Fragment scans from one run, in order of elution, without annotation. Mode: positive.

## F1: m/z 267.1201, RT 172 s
81.0697 Th, 9
95.0853 Th, 11
120.0806 Th, 9
136.0614 Th, 14
139.0385 Th, 11
162.0906 Th, 10
167.0694 Th, 11
169.0492 Th, 13
180.1009 Th, 8
203.1058 Th, 8
207.0968 Th, 10
208.0957 Th, 11
249.1104 Th, 8
267.1187 Th, 100

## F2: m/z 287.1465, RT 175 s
69.0334 Th, 3
113.0594 Th, 41
151.0723 Th, 21
163.0722 Th, 100
164.0764 Th, 3
165.0880 Th, 7
177.0880 Th, 3
181.0828 Th, 28
195.0983 Th, 12
195.1131 Th, 6
220.0643 Th, 3
222.0421 Th, 2
223.1073 Th, 2
225.1086 Th, 15

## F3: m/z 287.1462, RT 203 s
69.0334 Th, 2
84.0443 Th, 3
113.0594 Th, 33
151.0723 Th, 17
163.0723 Th, 100
164.0748 Th, 2
165.0882 Th, 6
177.0881 Th, 5
181.0828 Th, 24
195.0985 Th, 10
207.0984 Th, 3
209.1166 Th, 7
225.1089 Th, 13
251.1261 Th, 2

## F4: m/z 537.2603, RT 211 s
118.0862 Th, 5
177.0875 Th, 7
205.0803 Th, 34
217.0808 Th, 8
237.1063 Th, 18
249.1065 Th, 100
261.1064 Th, 64
281.1322 Th, 14
293.1325 Th, 42
325.1582 Th, 20
337.1585 Th, 57
475.2233 Th, 98
476.2256 Th, 9
507.2498 Th, 25

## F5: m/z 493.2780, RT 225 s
67.0542 Th, 23
85.0646 Th, 86
95.0489 Th, 27
113.0594 Th, 80
123.0802 Th, 13
281.1889 Th, 17
309.1835 Th, 18
327.1939 Th, 30
417.2259 Th, 37
439.2449 Th, 22
457.2558 Th, 27
475.2676 Th, 100
476.2712 Th, 21
493.2853 Th, 54

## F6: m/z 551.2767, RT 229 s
205.0803 Th, 15
217.0805 Th, 3
237.1063 Th, 7
249.1064 Th, 45
261.1062 Th, 3
293.1324 Th, 31
325.1584 Th, 32
337.1584 Th, 100
338.1611 Th, 7
369.1845 Th, 5
551.2760 Th, 30

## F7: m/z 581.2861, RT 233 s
173.0542 Th, 7
205.0804 Th, 29
217.0801 Th, 7
249.1064 Th, 56
261.1064 Th, 43
281.1316 Th, 5
293.1323 Th, 33
325.1588 Th, 13
337.1584 Th, 100
338.1607 Th, 7
369.1843 Th, 24
519.2498 Th, 66
520.2509 Th, 9
551.2759 Th, 27

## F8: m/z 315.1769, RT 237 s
72.0806 Th, 3
86.0961 Th, 3
101.0342 Th, 2
144.0438 Th, 2
163.0722 Th, 100
164.0765 Th, 3
169.0971 Th, 2
177.0878 Th, 65
178.0920 Th, 3
207.0983 Th, 26
209.1141 Th, 9
239.1244 Th, 17
253.1401 Th, 3
283.1507 Th, 3

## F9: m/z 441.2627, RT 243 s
85.0646 Th, 20
95.0853 Th, 11
109.0646 Th, 11
113.0595 Th, 11
123.0802 Th, 12
151.0386 Th, 30
255.1340 Th, 10
281.1537 Th, 16
311.2000 Th, 10
353.2096 Th, 11
405.2406 Th, 44
423.2517 Th, 71
424.2551 Th, 14
441.2596 Th, 100

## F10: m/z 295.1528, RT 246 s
81.0697 Th, 13
95.0853 Th, 17
129.0543 Th, 19
147.1164 Th, 13
151.0750 Th, 16
163.0749 Th, 64
213.1268 Th, 14
231.1374 Th, 24
241.1216 Th, 16
259.1322 Th, 39
261.1115 Th, 20
277.1425 Th, 100
279.1218 Th, 13
295.1507 Th, 59

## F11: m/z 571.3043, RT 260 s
151.0721 Th, 5
163.0721 Th, 19
165.0878 Th, 17
177.0877 Th, 94
195.0983 Th, 20
207.0982 Th, 100
225.1087 Th, 10
239.1243 Th, 11
253.1398 Th, 8
269.1348 Th, 8
283.1503 Th, 44
301.1607 Th, 13
325.1583 Th, 11
571.3079 Th, 5

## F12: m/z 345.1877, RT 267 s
107.0853 Th, 2
120.0805 Th, 3
135.0801 Th, 3
151.0726 Th, 3
163.0722 Th, 55
167.0521 Th, 3
177.0879 Th, 100
178.0918 Th, 4
207.0984 Th, 55
208.1018 Th, 2
239.1245 Th, 7
253.1406 Th, 3
269.1348 Th, 4
283.1502 Th, 3

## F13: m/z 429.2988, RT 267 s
67.0542 Th, 26
85.0646 Th, 93
95.0853 Th, 32
113.0594 Th, 58
123.0801 Th, 24
251.1788 Th, 54
269.1892 Th, 44
281.2251 Th, 34
287.1997 Th, 49
367.1686 Th, 50
393.2776 Th, 61
410.2755 Th, 27
411.2885 Th, 73
429.2953 Th, 100

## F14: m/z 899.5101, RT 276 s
401.1938 Th, 5
437.2144 Th, 100
438.2173 Th, 14
439.2299 Th, 31
440.2329 Th, 5
485.2859 Th, 28
486.2898 Th, 5

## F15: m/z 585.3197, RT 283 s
165.0878 Th, 97
166.0923 Th, 2
177.0878 Th, 57
195.0984 Th, 100
196.1019 Th, 4
207.0983 Th, 57
208.1016 Th, 2
241.1400 Th, 4
253.1398 Th, 5
269.1349 Th, 2
271.1505 Th, 5
283.1504 Th, 26
289.1610 Th, 4
301.1608 Th, 6

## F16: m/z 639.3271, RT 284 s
165.0879 Th, 11
177.0879 Th, 12
195.0984 Th, 6
207.0983 Th, 11
249.1064 Th, 14
261.1063 Th, 8
293.1325 Th, 19
325.1581 Th, 5
337.1584 Th, 38
369.1844 Th, 16
413.2105 Th, 11
534.2486 Th, 5
607.3016 Th, 6
639.3273 Th, 100

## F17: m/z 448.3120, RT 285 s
121.0644 Th, 4
135.0800 Th, 5
187.1477 Th, 6
203.1789 Th, 10
297.2199 Th, 10
315.2240 Th, 6
343.2238 Th, 6
393.2758 Th, 20
394.2803 Th, 8
411.2851 Th, 100
412.2900 Th, 39
429.2956 Th, 22
430.3006 Th, 9
448.3117 Th, 19

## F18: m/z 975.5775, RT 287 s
387.2128 Th, 19
485.2859 Th, 17
486.2891 Th, 2
513.2807 Th, 100
514.2842 Th, 14

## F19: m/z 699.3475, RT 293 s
177.0878 Th, 7
207.0983 Th, 9
261.1063 Th, 43
293.1324 Th, 46
325.1584 Th, 18
337.1583 Th, 100
338.1610 Th, 8
369.1845 Th, 11
575.2754 Th, 40
576.2775 Th, 7
607.3016 Th, 66
608.3049 Th, 12
639.3276 Th, 13
651.3269 Th, 19

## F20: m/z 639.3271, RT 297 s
217.0802 Th, 4
261.1061 Th, 5
293.1324 Th, 50
294.1354 Th, 3
325.1584 Th, 50
326.1611 Th, 4
337.1584 Th, 100
338.1611 Th, 8
639.3268 Th, 17

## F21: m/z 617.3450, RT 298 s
163.0722 Th, 12
165.0879 Th, 44
177.0879 Th, 87
195.0985 Th, 65
207.0984 Th, 100
208.1017 Th, 13
223.1294 Th, 21
225.1088 Th, 14
237.1087 Th, 27
239.1245 Th, 20
253.1399 Th, 21
269.1351 Th, 15
283.1504 Th, 36
313.1612 Th, 14

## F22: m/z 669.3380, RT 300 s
261.1063 Th, 18
293.1324 Th, 7
325.1583 Th, 8
337.1584 Th, 100
338.1609 Th, 7
369.1844 Th, 32
370.1864 Th, 3
607.3017 Th, 35
608.3045 Th, 6
639.3268 Th, 3

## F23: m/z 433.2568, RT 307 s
67.0542 Th, 37
81.0697 Th, 82
85.0645 Th, 51
93.0697 Th, 100
95.0853 Th, 67
105.0697 Th, 37
107.0853 Th, 51
109.0645 Th, 41
109.1009 Th, 44
119.0853 Th, 48
121.1009 Th, 42
145.1007 Th, 40
159.1165 Th, 42
433.2609 Th, 64

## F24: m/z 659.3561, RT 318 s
163.0721 Th, 20
177.0877 Th, 100
178.0918 Th, 4
207.0982 Th, 93
208.1015 Th, 4
237.1084 Th, 2
239.1243 Th, 8
253.1398 Th, 9
269.1348 Th, 8
283.1503 Th, 33
284.1532 Th, 2
301.1607 Th, 7
329.1922 Th, 2
377.2128 Th, 2

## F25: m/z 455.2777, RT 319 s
81.0697 Th, 24
95.0853 Th, 23
107.0852 Th, 20
109.0645 Th, 21
109.1009 Th, 30
121.1008 Th, 20
173.0955 Th, 16
205.0850 Th, 18
256.0158 Th, 19
283.1684 Th, 22
311.1993 Th, 18
419.2573 Th, 29
437.2678 Th, 49
455.2844 Th, 100

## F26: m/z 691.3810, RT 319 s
163.0721 Th, 20
177.0878 Th, 89
207.0983 Th, 100
208.1014 Th, 5
237.1085 Th, 4
239.1245 Th, 12
253.1400 Th, 11
269.1349 Th, 10
283.1505 Th, 48
284.1533 Th, 4
301.1608 Th, 12
315.1770 Th, 3
377.2134 Th, 6
597.3195 Th, 5

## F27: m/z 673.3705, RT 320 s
177.0878 Th, 100
178.0918 Th, 4
207.0983 Th, 83
208.1017 Th, 3
253.1400 Th, 4
283.1504 Th, 28
301.1610 Th, 5
329.1923 Th, 2

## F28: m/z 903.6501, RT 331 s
292.2626 Th, 85
293.2660 Th, 8
310.2731 Th, 100
311.2763 Th, 11

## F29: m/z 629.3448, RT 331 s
177.0878 Th, 97
178.0919 Th, 3
207.0983 Th, 100
208.1016 Th, 5
253.1399 Th, 6
269.1349 Th, 3
283.1505 Th, 61
284.1533 Th, 4
301.1609 Th, 10
315.1769 Th, 3

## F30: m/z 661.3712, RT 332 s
163.0721 Th, 4
177.0879 Th, 88
178.0918 Th, 4
207.0984 Th, 100
208.1021 Th, 5
239.1243 Th, 4
253.1403 Th, 6
269.1349 Th, 5
283.1506 Th, 75
284.1536 Th, 5
301.1610 Th, 16
315.1769 Th, 8

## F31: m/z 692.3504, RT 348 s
177.0878 Th, 10
207.0983 Th, 10
242.1129 Th, 5
283.1514 Th, 4
340.1530 Th, 10
353.1736 Th, 3
358.1653 Th, 3
368.1488 Th, 3
479.2118 Th, 2
490.2657 Th, 7
508.2724 Th, 5
604.3372 Th, 4
646.3463 Th, 100
647.3491 Th, 22

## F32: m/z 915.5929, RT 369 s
469.2907 Th, 100
470.2940 Th, 14
487.3018 Th, 3
510.3174 Th, 10

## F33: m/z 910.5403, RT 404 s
236.0886 Th, 12
257.1867 Th, 4
434.2650 Th, 10
450.2598 Th, 3
451.2631 Th, 3
452.2755 Th, 100
453.2789 Th, 16

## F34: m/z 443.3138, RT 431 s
69.0698 Th, 51
71.0854 Th, 100
81.0697 Th, 20
83.0853 Th, 21
95.0853 Th, 26
149.1321 Th, 24
167.1425 Th, 35
201.1269 Th, 93
241.1579 Th, 22
277.1786 Th, 59
345.2410 Th, 27
407.2950 Th, 21
425.3044 Th, 82
443.3178 Th, 53

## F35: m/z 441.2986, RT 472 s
57.0700 Th, 24
69.0698 Th, 100
81.0697 Th, 38
83.0853 Th, 43
95.0853 Th, 28
102.0911 Th, 27
109.1009 Th, 22
214.1072 Th, 23
247.1319 Th, 53
283.2624 Th, 28
299.1637 Th, 23
340.3199 Th, 42
423.2865 Th, 38
441.2934 Th, 74

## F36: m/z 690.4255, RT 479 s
86.0962 Th, 3
184.0728 Th, 23
210.1483 Th, 2
218.1146 Th, 2
232.1301 Th, 4
250.1411 Th, 2
336.1768 Th, 8
350.1924 Th, 15
351.1956 Th, 1
368.2040 Th, 1
463.2755 Th, 2
563.3281 Th, 5
577.3438 Th, 2
690.4261 Th, 100

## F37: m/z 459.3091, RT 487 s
69.0698 Th, 43
81.0697 Th, 10
83.0853 Th, 16
93.0697 Th, 9
95.0853 Th, 11
107.0852 Th, 11
125.1321 Th, 12
149.1321 Th, 38
191.1060 Th, 20
219.2101 Th, 11
245.1528 Th, 10
315.2308 Th, 100
316.2343 Th, 13
459.3055 Th, 57

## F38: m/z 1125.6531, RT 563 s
85.0268 Th, 2
91.0373 Th, 2
97.0266 Th, 2
347.0936 Th, 8
365.1044 Th, 2
509.1461 Th, 8
521.3070 Th, 7
527.1552 Th, 2
567.1871 Th, 7
683.3575 Th, 3
801.5443 Th, 3
845.4090 Th, 39
846.4118 Th, 9
1125.6509 Th, 100

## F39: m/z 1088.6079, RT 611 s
458.2470 Th, 18
472.2620 Th, 57
565.2830 Th, 38
579.2988 Th, 31
637.3405 Th, 18
725.4061 Th, 23
739.4234 Th, 19
797.4642 Th, 47
811.4791 Th, 43
869.5205 Th, 66
870.5228 Th, 15
883.5367 Th, 64
884.5381 Th, 15
1088.6055 Th, 100

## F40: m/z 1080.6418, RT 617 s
418.2152 Th, 11
419.1737 Th, 28
433.1895 Th, 15
472.2621 Th, 43
579.2983 Th, 75
580.3016 Th, 12
633.3447 Th, 27
651.3552 Th, 100
652.3589 Th, 15
793.4686 Th, 10
811.4788 Th, 10
865.5255 Th, 39
883.5363 Th, 42
884.5416 Th, 10

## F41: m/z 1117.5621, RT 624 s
220.0938 Th, 32
398.1401 Th, 45
412.1566 Th, 56
451.1142 Th, 30
470.1971 Th, 52
484.2127 Th, 65
488.2076 Th, 38
502.2239 Th, 36
755.3674 Th, 31
827.4254 Th, 62
898.4749 Th, 100
919.7317 Th, 87
920.7358 Th, 50
1117.5641 Th, 99

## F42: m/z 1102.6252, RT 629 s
418.2144 Th, 11
419.1738 Th, 15
433.1906 Th, 10
454.2521 Th, 18
472.2625 Th, 73
579.2987 Th, 55
593.3154 Th, 13
651.3560 Th, 26
739.4225 Th, 37
811.4795 Th, 83
812.4843 Th, 23
883.5362 Th, 100
884.5403 Th, 26
1102.6228 Th, 78

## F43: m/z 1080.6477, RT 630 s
418.2158 Th, 12
419.1742 Th, 33
433.1898 Th, 19
472.2625 Th, 47
579.2987 Th, 89
580.3026 Th, 17
633.3452 Th, 34
651.3560 Th, 100
652.3604 Th, 16
793.4714 Th, 13
811.4867 Th, 12
847.5135 Th, 12
865.5270 Th, 42
883.5372 Th, 49

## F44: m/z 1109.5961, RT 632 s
412.1558 Th, 78
430.1665 Th, 43
438.1419 Th, 29
465.1305 Th, 100
483.2055 Th, 35
484.2127 Th, 45
501.2162 Th, 93
502.2218 Th, 29
609.2582 Th, 96
637.2899 Th, 31
680.3087 Th, 71
823.4317 Th, 25
894.4796 Th, 60
912.4909 Th, 44

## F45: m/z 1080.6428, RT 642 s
418.2152 Th, 16
419.1740 Th, 39
433.1901 Th, 22
472.2624 Th, 48
579.2988 Th, 100
580.3025 Th, 16
633.3452 Th, 33
651.3556 Th, 98
652.3588 Th, 18
793.4693 Th, 12
811.4795 Th, 12
847.5154 Th, 12
865.5261 Th, 40
883.5366 Th, 41

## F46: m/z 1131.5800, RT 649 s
412.1556 Th, 65
430.1660 Th, 23
465.1306 Th, 25
484.2129 Th, 77
501.2160 Th, 24
502.2233 Th, 48
525.2390 Th, 34
609.2602 Th, 18
697.3106 Th, 24
769.3825 Th, 24
841.4409 Th, 56
912.4908 Th, 100
913.4951 Th, 21
1131.5773 Th, 84

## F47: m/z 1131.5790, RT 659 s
412.1553 Th, 62
430.1659 Th, 21
465.1304 Th, 20
484.2125 Th, 73
501.2156 Th, 22
502.2229 Th, 44
525.2391 Th, 32
697.3101 Th, 20
769.3826 Th, 21
841.4396 Th, 47
869.4714 Th, 17
912.4902 Th, 100
913.4929 Th, 24
1131.5778 Th, 46

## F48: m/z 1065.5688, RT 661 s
412.1556 Th, 46
438.1408 Th, 22
440.1867 Th, 27
465.1302 Th, 86
471.1687 Th, 26
483.2059 Th, 24
484.2126 Th, 27
596.2519 Th, 33
609.2592 Th, 100
637.2877 Th, 35
652.3132 Th, 23
662.2960 Th, 23
680.3083 Th, 89
868.4624 Th, 45

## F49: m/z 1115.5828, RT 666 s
412.1555 Th, 40
465.1301 Th, 24
484.2135 Th, 26
502.2238 Th, 20
525.2393 Th, 14
596.2525 Th, 23
609.2972 Th, 44
650.3227 Th, 16
825.4459 Th, 65
826.4495 Th, 16
839.4236 Th, 14
896.4956 Th, 100
897.4982 Th, 31
1115.5833 Th, 93

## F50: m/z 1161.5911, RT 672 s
176.0314 Th, 18
218.0783 Th, 20
232.0938 Th, 34
412.1553 Th, 28
450.2601 Th, 70
484.2136 Th, 31
502.2245 Th, 22
898.4747 Th, 26
912.4907 Th, 19
921.4582 Th, 18
952.4828 Th, 56
953.4889 Th, 22
966.4980 Th, 33
1161.5897 Th, 100

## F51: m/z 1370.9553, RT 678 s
383.1394 Th, 8
439.2017 Th, 28
440.2049 Th, 7
495.2642 Th, 86
496.2675 Th, 24
551.3268 Th, 67
552.3306 Th, 21
607.3890 Th, 58
608.3923 Th, 22
609.3956 Th, 3
663.4509 Th, 100
664.4543 Th, 40
665.4570 Th, 6
708.5078 Th, 12

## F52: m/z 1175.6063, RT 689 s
176.0287 Th, 33
232.0938 Th, 55
236.0887 Th, 35
380.2183 Th, 31
412.1557 Th, 47
484.2128 Th, 50
502.2237 Th, 30
841.4403 Th, 25
912.4907 Th, 47
934.4734 Th, 26
935.4796 Th, 32
966.4979 Th, 100
967.5004 Th, 31
1175.6051 Th, 100

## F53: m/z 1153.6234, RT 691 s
412.1560 Th, 28
422.0756 Th, 65
430.1660 Th, 27
479.1457 Th, 84
483.2056 Th, 20
484.2134 Th, 25
501.2162 Th, 54
502.2242 Th, 19
621.2597 Th, 71
653.2852 Th, 41
724.3346 Th, 100
841.4417 Th, 20
894.4790 Th, 39
912.4912 Th, 48

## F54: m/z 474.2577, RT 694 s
62.9816 Th, 6
173.0055 Th, 5
190.0833 Th, 8
214.0803 Th, 3
229.0681 Th, 29
241.0678 Th, 5
273.0570 Th, 26
403.2059 Th, 6
404.2156 Th, 5
430.2320 Th, 8
456.2458 Th, 6
457.2486 Th, 1
474.2575 Th, 100

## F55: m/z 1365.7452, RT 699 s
236.0881 Th, 12
380.2181 Th, 10
410.2280 Th, 31
412.1557 Th, 23
484.2126 Th, 32
502.2239 Th, 19
525.2430 Th, 12
769.3848 Th, 10
841.4388 Th, 12
912.4907 Th, 8
935.4797 Th, 17
936.4607 Th, 9
937.4569 Th, 9
1365.7428 Th, 100

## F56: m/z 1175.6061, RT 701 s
232.0938 Th, 47
412.1555 Th, 82
430.1660 Th, 29
484.2129 Th, 96
501.2161 Th, 30
502.2231 Th, 66
525.2400 Th, 48
697.3112 Th, 28
769.3826 Th, 28
841.4399 Th, 59
912.4907 Th, 100
913.4935 Th, 30
966.4975 Th, 66
1175.6053 Th, 85

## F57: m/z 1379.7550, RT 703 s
236.0885 Th, 10
410.1387 Th, 8
412.1558 Th, 26
430.1656 Th, 9
484.2125 Th, 33
485.2168 Th, 9
501.2161 Th, 8
502.2230 Th, 18
525.2405 Th, 15
841.4390 Th, 11
912.4935 Th, 9
935.4786 Th, 8
950.4672 Th, 12
1379.7563 Th, 100

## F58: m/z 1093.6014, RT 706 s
412.1552 Th, 48
438.1399 Th, 46
465.1302 Th, 88
467.2105 Th, 47
468.2190 Th, 35
484.2142 Th, 36
499.2008 Th, 42
607.2434 Th, 49
609.2681 Th, 30
680.3074 Th, 32
878.4846 Th, 96
895.7307 Th, 48
896.4930 Th, 100
896.7300 Th, 29

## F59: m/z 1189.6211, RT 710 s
236.0889 Th, 20
246.1094 Th, 99
380.2186 Th, 21
434.2660 Th, 9
484.2131 Th, 6
524.2056 Th, 12
863.4184 Th, 11
891.4561 Th, 14
934.4726 Th, 18
935.4799 Th, 29
936.4791 Th, 6
966.4979 Th, 100
967.5023 Th, 30
1189.6156 Th, 10

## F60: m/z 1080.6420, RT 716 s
419.1745 Th, 31
433.1899 Th, 17
472.2625 Th, 58
579.2986 Th, 100
607.3297 Th, 16
633.3451 Th, 44
651.3558 Th, 65
793.4684 Th, 16
821.4994 Th, 20
839.5117 Th, 20
847.5145 Th, 29
865.5261 Th, 71
866.5299 Th, 16
883.5374 Th, 51

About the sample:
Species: Alternaria
Instrument: Q Exactive
Material: fungal culture extract
Method: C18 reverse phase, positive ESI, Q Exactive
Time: 3 weeks
Extract: ethyl acetate
Study: Chemical and Genetic Fungal Diversity
